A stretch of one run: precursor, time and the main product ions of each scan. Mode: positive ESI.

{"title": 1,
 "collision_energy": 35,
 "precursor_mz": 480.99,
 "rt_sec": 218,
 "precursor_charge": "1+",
 "peaks": [[440.02,1.000],[437.95,0.292],[439.19,0.209],[440.98,0.188],[457.55,0.139],[456.63,0.036]]}

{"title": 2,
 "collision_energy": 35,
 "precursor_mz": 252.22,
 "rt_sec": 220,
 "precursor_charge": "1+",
 "peaks": [[207.09,1.000],[208.12,0.094]]}

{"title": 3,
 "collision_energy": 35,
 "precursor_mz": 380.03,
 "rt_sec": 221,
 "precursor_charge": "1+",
 "peaks": [[311.92,1.000],[310.94,0.415],[309.93,0.136],[312.96,0.128]]}

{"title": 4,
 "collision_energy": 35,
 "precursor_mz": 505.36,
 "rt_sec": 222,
 "peaks": [[271.15,1.000],[437.96,0.726],[438.99,0.153],[455.37,0.123],[344.09,0.059],[462.78,0.057],[463.60,0.054],[180.23,0.048],[487.61,0.037],[489.37,0.035],[457.61,0.034]]}

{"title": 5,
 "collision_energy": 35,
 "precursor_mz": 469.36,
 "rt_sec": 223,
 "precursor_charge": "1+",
 "peaks": [[235.19,1.000],[297.22,0.536],[427.76,0.444],[426.88,0.432],[429.21,0.347],[237.09,0.344],[233.26,0.206],[428.43,0.200],[425.09,0.179],[451.47,0.148],[424.11,0.148],[449.26,0.128],[423.11,0.107],[447.36,0.101],[450.47,0.092],[311.42,0.083],[395.95,0.072],[419.55,0.067],[413.27,0.065],[445.78,0.060],[340.20,0.060],[309.42,0.060],[433.82,0.056],[213.29,0.054],[314.75,0.054],[410.90,0.050],[395.26,0.047],[414.21,0.044]]}

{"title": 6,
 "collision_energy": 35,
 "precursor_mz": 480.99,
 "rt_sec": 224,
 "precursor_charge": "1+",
 "peaks": [[440.01,1.000],[440.98,0.182],[439.14,0.177],[457.65,0.118],[438.04,0.106],[456.96,0.057]]}

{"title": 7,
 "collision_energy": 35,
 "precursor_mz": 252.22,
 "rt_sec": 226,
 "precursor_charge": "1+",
 "peaks": [[207.11,1.000],[208.18,0.099],[175.12,0.038]]}

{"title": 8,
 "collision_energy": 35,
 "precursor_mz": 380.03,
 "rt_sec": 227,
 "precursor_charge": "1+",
 "peaks": [[311.97,1.000],[311.00,0.435],[310.02,0.317],[312.96,0.104]]}

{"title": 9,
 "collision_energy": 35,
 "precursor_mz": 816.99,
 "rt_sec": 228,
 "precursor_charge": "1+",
 "peaks": [[440.00,1.000],[437.96,0.390],[441.98,0.350],[534.02,0.175],[441.04,0.167],[345.99,0.162],[343.90,0.113],[439.12,0.104],[457.61,0.083],[531.93,0.072],[619.03,0.064],[347.96,0.061],[242.09,0.054],[535.14,0.050],[536.11,0.047],[243.97,0.040],[456.66,0.039],[444.00,0.038],[621.11,0.038],[442.94,0.036],[455.49,0.032],[459.47,0.031]]}

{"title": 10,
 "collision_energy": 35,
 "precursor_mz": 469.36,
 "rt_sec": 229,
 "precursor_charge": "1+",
 "peaks": [[235.17,1.000],[297.09,0.623],[427.78,0.383],[237.13,0.363],[233.28,0.353],[426.97,0.352],[428.84,0.192],[422.88,0.153],[425.13,0.141],[295.18,0.119],[388.70,0.100],[451.02,0.095],[438.90,0.085],[440.78,0.084],[421.91,0.078],[445.77,0.072],[314.98,0.072],[420.83,0.069],[444.59,0.060],[437.58,0.059],[443.98,0.057],[369.02,0.055],[452.29,0.049],[371.05,0.046],[364.97,0.044],[380.31,0.043],[448.58,0.042],[424.00,0.042]]}

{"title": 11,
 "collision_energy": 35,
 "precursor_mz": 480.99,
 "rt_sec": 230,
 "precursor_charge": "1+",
 "peaks": [[439.95,1.000],[440.92,0.157],[438.95,0.120],[457.64,0.116],[437.97,0.098],[456.87,0.052]]}

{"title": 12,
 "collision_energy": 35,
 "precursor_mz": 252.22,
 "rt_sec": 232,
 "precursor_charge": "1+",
 "peaks": [[207.10,1.000],[208.06,0.099],[175.17,0.035]]}

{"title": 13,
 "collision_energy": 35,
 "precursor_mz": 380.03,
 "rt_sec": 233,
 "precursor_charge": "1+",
 "peaks": [[311.93,1.000],[310.93,0.450],[309.97,0.179],[312.95,0.114]]}

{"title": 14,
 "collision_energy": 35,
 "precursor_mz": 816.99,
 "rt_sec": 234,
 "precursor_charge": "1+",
 "peaks": [[439.89,1.000],[442.03,0.390],[437.91,0.388],[441.04,0.151],[346.02,0.147],[533.97,0.130],[343.98,0.079],[457.53,0.071],[347.96,0.063],[242.18,0.058],[459.31,0.058],[531.99,0.054],[536.00,0.048],[619.09,0.046],[534.96,0.036],[617.09,0.034]]}

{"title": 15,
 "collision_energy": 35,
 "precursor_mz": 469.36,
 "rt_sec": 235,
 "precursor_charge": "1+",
 "peaks": [[297.11,1.000],[235.24,0.932],[427.00,0.579],[233.33,0.337],[237.11,0.308],[427.77,0.298],[422.53,0.211],[428.86,0.200],[425.26,0.163],[424.57,0.162],[459.37,0.142],[411.94,0.132],[423.51,0.132],[438.61,0.127],[449.52,0.117],[442.07,0.112],[445.73,0.102],[375.94,0.087],[450.14,0.081],[313.50,0.080],[450.81,0.076],[369.21,0.074],[413.17,0.072],[448.50,0.066],[444.33,0.063],[380.87,0.061],[292.90,0.061],[371.18,0.060]]}

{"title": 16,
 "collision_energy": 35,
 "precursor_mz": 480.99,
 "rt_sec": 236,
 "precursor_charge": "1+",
 "peaks": [[439.96,1.000],[437.95,0.288],[439.09,0.161],[441.07,0.150],[457.57,0.140],[455.78,0.045],[456.84,0.041]]}

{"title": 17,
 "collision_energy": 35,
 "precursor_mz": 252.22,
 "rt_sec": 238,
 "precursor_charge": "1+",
 "peaks": [[207.10,1.000],[208.21,0.141]]}

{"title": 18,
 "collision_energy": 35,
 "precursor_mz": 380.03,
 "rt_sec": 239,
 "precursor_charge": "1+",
 "peaks": [[311.96,1.000],[310.97,0.415],[309.96,0.178],[312.97,0.118]]}

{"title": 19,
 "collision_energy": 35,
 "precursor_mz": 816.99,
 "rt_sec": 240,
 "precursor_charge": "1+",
 "peaks": [[440.00,1.000],[438.00,0.556],[442.00,0.406],[534.06,0.177],[345.97,0.169],[440.98,0.131],[343.99,0.111],[457.51,0.094],[439.14,0.091],[619.07,0.077],[242.21,0.072],[348.14,0.069],[532.01,0.057],[535.99,0.051],[535.00,0.048],[459.50,0.047],[443.05,0.044],[244.11,0.039],[444.11,0.035],[617.25,0.035],[458.43,0.033],[455.79,0.031]]}

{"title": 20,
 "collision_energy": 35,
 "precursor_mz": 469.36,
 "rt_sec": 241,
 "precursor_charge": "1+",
 "peaks": [[297.10,1.000],[235.23,0.967],[237.00,0.552],[426.85,0.386],[428.90,0.318],[450.96,0.224],[424.13,0.193],[233.13,0.188],[425.11,0.186],[427.74,0.181],[423.04,0.167],[422.15,0.137],[449.07,0.123],[445.77,0.111],[421.18,0.110],[449.96,0.103],[447.52,0.098],[314.72,0.091],[452.94,0.079],[397.55,0.072],[295.13,0.055],[333.19,0.052],[388.90,0.052],[400.11,0.051],[281.43,0.050],[254.54,0.046],[354.96,0.045],[412.76,0.045]]}

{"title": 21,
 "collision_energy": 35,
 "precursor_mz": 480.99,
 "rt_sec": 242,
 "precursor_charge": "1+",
 "peaks": [[440.02,1.000],[439.16,0.194],[441.07,0.168],[437.99,0.157],[457.55,0.155],[456.61,0.034],[455.50,0.030]]}

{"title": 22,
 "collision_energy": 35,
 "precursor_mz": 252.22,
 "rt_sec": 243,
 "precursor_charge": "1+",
 "peaks": [[207.05,1.000],[208.15,0.092],[195.13,0.036],[175.11,0.034]]}

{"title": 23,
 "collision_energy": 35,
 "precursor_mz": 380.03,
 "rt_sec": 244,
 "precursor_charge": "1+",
 "peaks": [[311.92,1.000],[310.98,0.406],[309.94,0.147],[312.92,0.139]]}

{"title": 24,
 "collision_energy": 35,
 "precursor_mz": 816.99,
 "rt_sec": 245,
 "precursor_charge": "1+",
 "peaks": [[440.02,1.000],[441.99,0.465],[437.99,0.464],[533.97,0.188],[346.07,0.181],[441.02,0.174],[344.06,0.131],[439.27,0.121],[457.50,0.109],[242.11,0.072],[531.88,0.071],[619.18,0.064],[536.03,0.059],[455.60,0.059],[348.09,0.053],[443.02,0.038],[244.11,0.035],[534.99,0.033]]}

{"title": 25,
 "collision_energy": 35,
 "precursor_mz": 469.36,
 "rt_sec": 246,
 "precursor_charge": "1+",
 "peaks": [[235.24,1.000],[297.15,0.756],[237.08,0.456],[427.92,0.291],[428.97,0.214],[427.04,0.213],[233.22,0.188],[422.89,0.176],[423.89,0.157],[451.03,0.121],[425.16,0.099],[313.20,0.094],[314.77,0.084],[451.87,0.078],[421.69,0.074],[295.14,0.073],[433.69,0.071],[374.99,0.058],[397.97,0.053],[442.84,0.053],[449.99,0.052],[325.09,0.050],[177.12,0.047],[299.32,0.046],[445.34,0.045],[448.85,0.044],[277.90,0.043],[304.96,0.043]]}

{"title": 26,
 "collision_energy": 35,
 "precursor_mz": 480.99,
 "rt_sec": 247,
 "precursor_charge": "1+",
 "peaks": [[439.94,1.000],[440.91,0.189],[437.94,0.148],[457.56,0.137],[438.98,0.119],[456.79,0.057]]}

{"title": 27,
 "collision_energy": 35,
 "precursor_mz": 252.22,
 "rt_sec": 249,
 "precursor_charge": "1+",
 "peaks": [[207.09,1.000],[208.20,0.099],[174.98,0.046]]}

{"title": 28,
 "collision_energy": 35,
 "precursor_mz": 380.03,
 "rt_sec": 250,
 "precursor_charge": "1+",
 "peaks": [[311.98,1.000],[311.04,0.408],[310.02,0.153],[313.07,0.114]]}

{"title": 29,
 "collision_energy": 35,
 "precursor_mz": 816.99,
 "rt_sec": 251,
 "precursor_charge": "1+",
 "peaks": [[439.94,1.000],[437.93,0.426],[441.96,0.342],[346.01,0.172],[533.94,0.142],[440.97,0.129],[344.01,0.102],[438.96,0.075],[535.97,0.073],[242.14,0.067],[531.91,0.052],[348.10,0.047],[457.75,0.046],[442.99,0.046],[457.02,0.045],[619.05,0.045],[459.60,0.036]]}

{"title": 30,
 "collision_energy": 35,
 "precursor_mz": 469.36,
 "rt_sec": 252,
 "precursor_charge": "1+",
 "peaks": [[297.21,1.000],[235.23,0.826],[237.08,0.683],[427.01,0.378],[427.92,0.274],[422.92,0.265],[233.33,0.238],[449.98,0.133],[428.72,0.132],[423.80,0.110],[451.67,0.110],[445.93,0.097],[425.01,0.095],[295.10,0.084],[324.85,0.080],[314.75,0.078],[450.71,0.077],[412.27,0.074],[396.58,0.073],[370.51,0.070],[177.00,0.068],[461.12,0.067],[446.95,0.059],[421.64,0.059],[387.75,0.057],[267.57,0.055],[414.22,0.054],[459.54,0.053]]}

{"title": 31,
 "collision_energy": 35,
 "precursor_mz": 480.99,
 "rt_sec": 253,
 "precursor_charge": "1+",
 "peaks": [[440.01,1.000],[438.00,0.286],[440.95,0.194],[439.18,0.189],[457.61,0.148],[456.86,0.047],[455.59,0.039]]}

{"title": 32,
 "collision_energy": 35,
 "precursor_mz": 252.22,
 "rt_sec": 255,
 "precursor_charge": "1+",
 "peaks": [[207.03,1.000],[208.11,0.080],[175.06,0.035]]}

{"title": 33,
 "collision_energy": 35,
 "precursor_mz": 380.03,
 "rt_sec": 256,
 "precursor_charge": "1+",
 "peaks": [[311.98,1.000],[311.02,0.433],[309.99,0.246],[312.95,0.131]]}

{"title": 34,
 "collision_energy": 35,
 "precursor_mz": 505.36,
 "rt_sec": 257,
 "peaks": [[271.28,1.000],[437.97,0.616],[439.15,0.137],[455.51,0.068],[459.03,0.058],[344.08,0.057],[458.18,0.049],[225.20,0.049],[462.89,0.041],[486.80,0.039],[411.97,0.037],[460.05,0.032],[463.86,0.030]]}

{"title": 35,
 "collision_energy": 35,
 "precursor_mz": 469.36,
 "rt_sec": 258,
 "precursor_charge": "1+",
 "peaks": [[297.12,1.000],[235.22,0.846],[236.95,0.604],[427.64,0.383],[233.14,0.274],[426.91,0.274],[423.14,0.271],[445.67,0.192],[425.11,0.167],[451.23,0.155],[422.34,0.147],[314.80,0.142],[421.33,0.140],[424.10,0.136],[448.85,0.116],[428.75,0.115],[452.25,0.108],[295.28,0.102],[369.23,0.090],[311.04,0.089],[459.65,0.082],[449.84,0.075],[177.19,0.074],[415.04,0.067],[324.10,0.056],[460.96,0.052],[439.16,0.049],[304.17,0.048]]}

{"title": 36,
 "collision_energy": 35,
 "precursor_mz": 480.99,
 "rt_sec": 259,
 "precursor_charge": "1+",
 "peaks": [[439.99,1.000],[437.96,0.377],[439.22,0.220],[441.01,0.161],[457.57,0.125],[455.51,0.054],[456.85,0.047]]}

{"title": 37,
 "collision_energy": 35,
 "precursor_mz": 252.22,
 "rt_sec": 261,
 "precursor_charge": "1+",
 "peaks": [[207.04,1.000],[208.14,0.108],[175.19,0.047],[195.14,0.032]]}

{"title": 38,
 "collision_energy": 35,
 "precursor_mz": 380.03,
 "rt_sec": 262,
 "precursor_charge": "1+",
 "peaks": [[311.94,1.000],[310.96,0.410],[309.97,0.279],[312.92,0.132]]}

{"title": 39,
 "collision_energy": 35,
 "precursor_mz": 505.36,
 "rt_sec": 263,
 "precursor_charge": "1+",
 "peaks": [[271.18,1.000],[437.88,0.489],[438.99,0.105],[485.96,0.045],[458.87,0.044],[486.95,0.041],[455.47,0.034]]}

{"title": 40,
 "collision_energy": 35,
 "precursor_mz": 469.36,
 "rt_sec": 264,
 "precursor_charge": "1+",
 "peaks": [[237.07,1.000],[427.05,0.978],[297.15,0.930],[235.28,0.838],[427.98,0.641],[423.26,0.633],[233.21,0.597],[424.40,0.499],[425.33,0.495],[450.19,0.370],[314.90,0.318],[451.08,0.282],[421.25,0.262],[422.10,0.252],[445.33,0.249],[295.25,0.212],[460.77,0.176],[314.21,0.149],[452.13,0.146],[440.58,0.140],[429.08,0.125],[413.04,0.122],[355.02,0.116],[274.00,0.115],[411.86,0.112],[442.24,0.110],[448.06,0.110],[382.51,0.107]]}

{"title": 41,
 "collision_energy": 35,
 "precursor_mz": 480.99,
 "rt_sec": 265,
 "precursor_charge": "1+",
 "peaks": [[439.95,1.000],[438.03,0.298],[440.93,0.163],[438.99,0.122],[457.62,0.120],[455.52,0.051],[456.84,0.047]]}

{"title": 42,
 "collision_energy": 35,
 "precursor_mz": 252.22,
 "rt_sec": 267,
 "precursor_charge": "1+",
 "peaks": [[207.06,1.000],[208.14,0.077]]}

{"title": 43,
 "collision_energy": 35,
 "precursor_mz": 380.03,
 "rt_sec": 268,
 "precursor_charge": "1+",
 "peaks": [[311.92,1.000],[310.94,0.466],[309.93,0.142],[312.89,0.122]]}

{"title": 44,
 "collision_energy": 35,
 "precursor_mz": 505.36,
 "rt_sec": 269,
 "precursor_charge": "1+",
 "peaks": [[271.22,1.000],[437.93,0.372],[457.91,0.058],[439.09,0.055],[460.02,0.044],[463.01,0.038],[464.34,0.032],[344.05,0.031]]}

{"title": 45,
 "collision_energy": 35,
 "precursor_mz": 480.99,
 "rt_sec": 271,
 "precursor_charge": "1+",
 "peaks": [[440.01,1.000],[438.04,0.226],[439.18,0.199],[440.99,0.171],[457.61,0.160],[456.76,0.053],[455.58,0.030]]}

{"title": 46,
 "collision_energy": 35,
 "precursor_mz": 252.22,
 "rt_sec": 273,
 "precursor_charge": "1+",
 "peaks": [[207.09,1.000],[208.09,0.081],[175.15,0.046],[195.15,0.031]]}

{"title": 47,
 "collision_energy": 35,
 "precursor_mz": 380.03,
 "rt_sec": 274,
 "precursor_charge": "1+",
 "peaks": [[311.93,1.000],[310.93,0.415],[309.93,0.254],[313.00,0.117]]}

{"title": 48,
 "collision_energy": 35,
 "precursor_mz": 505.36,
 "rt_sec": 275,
 "peaks": [[271.22,1.000],[437.94,0.593],[455.49,0.110],[439.04,0.065],[343.95,0.045],[462.82,0.045],[457.79,0.043],[486.89,0.030]]}

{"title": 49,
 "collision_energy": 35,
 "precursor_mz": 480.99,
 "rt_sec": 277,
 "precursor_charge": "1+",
 "peaks": [[440.01,1.000],[438.02,0.291],[441.08,0.143],[457.53,0.134],[439.03,0.125],[455.40,0.046],[456.67,0.043]]}

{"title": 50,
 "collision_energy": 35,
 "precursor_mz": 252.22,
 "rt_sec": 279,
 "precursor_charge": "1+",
 "peaks": [[207.10,1.000],[208.19,0.091],[175.04,0.034]]}

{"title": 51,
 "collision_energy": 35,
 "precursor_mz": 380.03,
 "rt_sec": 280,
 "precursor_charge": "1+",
 "peaks": [[312.02,1.000],[311.05,0.415],[310.02,0.266],[312.96,0.128]]}

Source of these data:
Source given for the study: Lotus japonicus
Instrument: LTQ-FT (Thermo Fisher Scientific)
Sample: organism: Lotus japonicus; ecotype: B-129; tissue: flower
Study: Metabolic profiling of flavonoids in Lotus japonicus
